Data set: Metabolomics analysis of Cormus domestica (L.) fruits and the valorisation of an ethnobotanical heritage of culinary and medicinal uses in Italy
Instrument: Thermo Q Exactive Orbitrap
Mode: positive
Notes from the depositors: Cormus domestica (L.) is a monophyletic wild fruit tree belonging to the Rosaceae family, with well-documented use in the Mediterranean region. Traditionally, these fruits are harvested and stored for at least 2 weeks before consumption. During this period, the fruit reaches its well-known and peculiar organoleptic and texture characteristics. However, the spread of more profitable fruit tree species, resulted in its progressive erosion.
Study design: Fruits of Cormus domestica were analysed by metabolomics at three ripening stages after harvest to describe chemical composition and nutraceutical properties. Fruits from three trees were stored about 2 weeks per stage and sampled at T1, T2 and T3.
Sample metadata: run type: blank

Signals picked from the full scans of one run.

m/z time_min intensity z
166.064 12.99 6.1e5 -
147.050 12.99 4.6e5 -
202.180 12.99 3.7e5 -
606.472 12.99 3.6e5 -
442.846 13.00 9.0e5 -
162.030 13.00 5.2e5 -
205.086 13.00 4.9e5 -
221.938 13.00 4.6e5 -
146.030 13.00 4.3e5 -
151.081 13.00 1.7e6 -
149.018 13.00 1.5e6 -
617.511 13.00 1.3e6 -
486.867 13.00 8.9e5 -
185.078 13.00 6.1e5 -
252.961 13.00 4.8e5 -
379.245 13.00 3.3e5 -
166.061 13.01 2.5e6 1
374.858 13.01 1.4e6 -
376.855 13.01 8.9e5 -
136.036 13.01 7.4e5 -
262.992 13.01 5.7e5 -
413.323 13.01 4.6e5 -
412.862 13.01 4.0e5 -
350.892 13.01 1.8e6 -
107.037 13.01 9.5e5 -
170.957 13.01 6.7e5 -
235.910 13.01 3.9e5 -
214.917 13.02 2.2e6 -
87.083 13.02 5.5e5 -
129.003 13.02 4.4e5 -
187.094 13.02 4.1e5 -
138.066 13.02 5.0e5 -
261.101 13.02 4.9e5 -
128.070 13.02 4.3e5 -
174.061 13.03 1.0e6 -
193.055 13.03 8.1e5 -
314.931 13.03 6.6e5 -
725.495 13.03 6.5e5 -
230.966 13.03 6.0e5 -
504.816 13.03 4.6e5 -
189.043 13.03 4.3e5 -
211.130 13.03 4.1e5 -
145.954 13.03 1.8e6 -
110.009 13.03 1.2e6 -
261.919 13.03 6.8e5 -
378.854 13.03 6.1e5 -
121.053 13.03 5.3e5 -
251.125 13.03 4.4e5 -
908.773 13.03 4.4e5 -
140.961 13.04 8.9e5 -
223.049 13.04 8.3e5 -
139.988 13.04 5.2e5 -
278.970 13.05 2.5e6 -
246.898 13.05 1.8e6 -
117.982 13.05 1.5e6 -
200.134 13.05 1.3e6 -
159.016 13.05 1.1e6 -
112.007 13.05 8.1e5 -
264.954 13.05 7.0e5 -
376.901 13.05 4.9e5 -
191.982 13.05 4.2e5 -
131.001 13.05 1.2e6 -
249.045 13.05 8.3e5 -
106.040 13.05 8.2e5 -
400.868 13.05 6.2e5 -
436.829 13.05 6.2e5 -
232.928 13.05 5.0e5 -
444.843 13.05 4.8e5 -
73.013 13.05 4.3e5 -
118.990 13.06 2.5e6 -
180.909 13.06 8.8e5 -
118.982 13.06 2.0e6 -
127.964 13.06 1.9e6 -
308.868 13.06 1.8e6 -
659.500 13.06 1.1e6 1
217.074 13.06 8.2e5 -
127.123 13.06 7.3e5 -
71.988 13.06 5.1e5 -
153.043 13.07 1.3e6 -
310.867 13.07 1.2e6 -
338.232 13.07 8.2e5 -
288.956 13.07 8.2e5 -
338.897 13.07 7.5e5 -
212.935 13.07 6.5e5 -
120.020 13.07 5.9e5 -
416.373 13.07 5.6e5 -
379.281 13.07 5.1e5 -
221.069 13.07 4.6e5 -
149.018 13.07 2.3e6 -
172.985 13.07 1.1e6 -
176.023 13.07 1.0e6 -
290.918 13.07 8.6e5 -
150.008 13.07 7.0e5 -
178.122 13.07 5.4e5 -
141.956 13.08 2.5e6 -
176.913 13.08 2.2e6 -
203.058 13.08 2.0e6 -
191.022 13.08 2.0e6 -
136.954 13.08 2.0e6 -
118.964 13.08 1.8e6 -
124.972 13.08 9.8e5 -
138.989 13.08 9.7e5 -
157.002 13.08 9.3e5 -
460.795 13.08 7.0e5 -
933.786 13.08 5.7e5 -
260.890 13.08 5.6e5 -
206.987 13.08 5.4e5 -
133.973 13.08 5.4e5 -
113.107 13.08 5.2e5 -
259.094 13.08 4.9e5 -
297.167 13.08 4.6e5 -
424.834 13.08 1.1e6 -
174.967 13.08 9.8e5 -
195.017 13.08 9.7e5 -
140.946 13.08 7.2e5 -
106.964 13.08 7.1e5 -
164.001 13.08 6.7e5 -
311.937 13.08 6.0e5 -
207.001 13.09 2.5e6 -
209.000 13.09 1.6e6 -
163.027 13.09 1.4e6 -
428.829 13.09 1.1e6 -
303.940 13.09 9.0e5 -
178.010 13.09 6.9e5 -
305.874 13.09 4.7e5 -
426.831 13.09 1.1e6 -
95.954 13.09 8.2e5 -
324.217 13.09 7.2e5 -
258.891 13.09 6.6e5 -
103.978 13.09 6.1e5 -
107.000 13.09 5.3e5 -
240.881 13.10 2.5e6 -
262.916 13.10 2.2e6 -
128.989 13.10 2.1e6 -
242.880 13.10 1.9e6 -
235.085 13.10 1.5e6 -
190.979 13.10 1.4e6 -
279.910 13.10 1.4e6 -
337.900 13.10 1.3e6 -
88.952 13.10 1.3e6 -
256.894 13.10 1.2e6 -
159.990 13.10 1.2e6 -
292.985 13.10 9.4e5 -
451.361 13.10 7.4e5 -
281.907 13.10 7.4e5 -
462.792 13.10 7.2e5 -
362.864 13.10 6.1e5 -
487.360 13.10 5.4e5 -
386.843 13.10 4.9e5 -
283.906 13.10 4.8e5 -
169.979 13.10 4.3e5 -
288.989 13.10 2.5e6 -
143.997 13.10 1.9e6 -
162.005 13.10 1.7e6 -
107.960 13.10 1.6e6 -
334.894 13.10 1.5e6 -
208.940 13.10 1.5e6 -
290.986 13.10 1.5e6 -
110.923 13.10 1.3e6 -
208.011 13.10 1.3e6 -
178.910 13.10 1.3e6 -
174.968 13.10 1.3e6 -
167.963 13.10 1.2e6 -
209.033 13.10 1.2e6 -
201.006 13.10 1.2e6 -
297.049 13.10 1.1e6 -
335.903 13.10 1.0e6 -
197.010 13.10 9.9e5 -
210.936 13.10 9.6e5 -
464.790 13.10 8.7e5 -
907.771 13.10 8.4e5 1
292.916 13.10 7.7e5 -
98.961 13.10 6.8e5 -
318.855 13.10 6.6e5 -
171.959 13.10 6.1e5 -
164.929 13.10 5.9e5 -
210.007 13.10 5.8e5 -
139.988 13.10 5.7e5 -
316.858 13.10 5.6e5 -
390.813 13.10 5.4e5 -
193.083 13.10 5.0e5 -
170.978 13.11 1.6e6 -
179.978 13.11 1.5e6 -
288.879 13.11 1.1e6 -
190.038 13.11 9.9e5 -
119.982 13.11 9.8e5 -
155.001 13.11 8.9e5 -
392.810 13.11 8.0e5 -
188.991 13.11 7.6e5 -
185.031 13.11 6.8e5 -
136.004 13.11 6.4e5 -
290.954 13.11 6.4e5 -
195.099 13.11 6.2e5 -
97.951 13.11 5.6e5 -
341.896 13.11 5.6e5 -
184.995 13.11 5.5e5 -
322.951 13.11 5.0e5 -
285.167 13.11 4.8e5 -
168.947 13.11 2.6e6 -
186.994 13.11 1.4e6 -
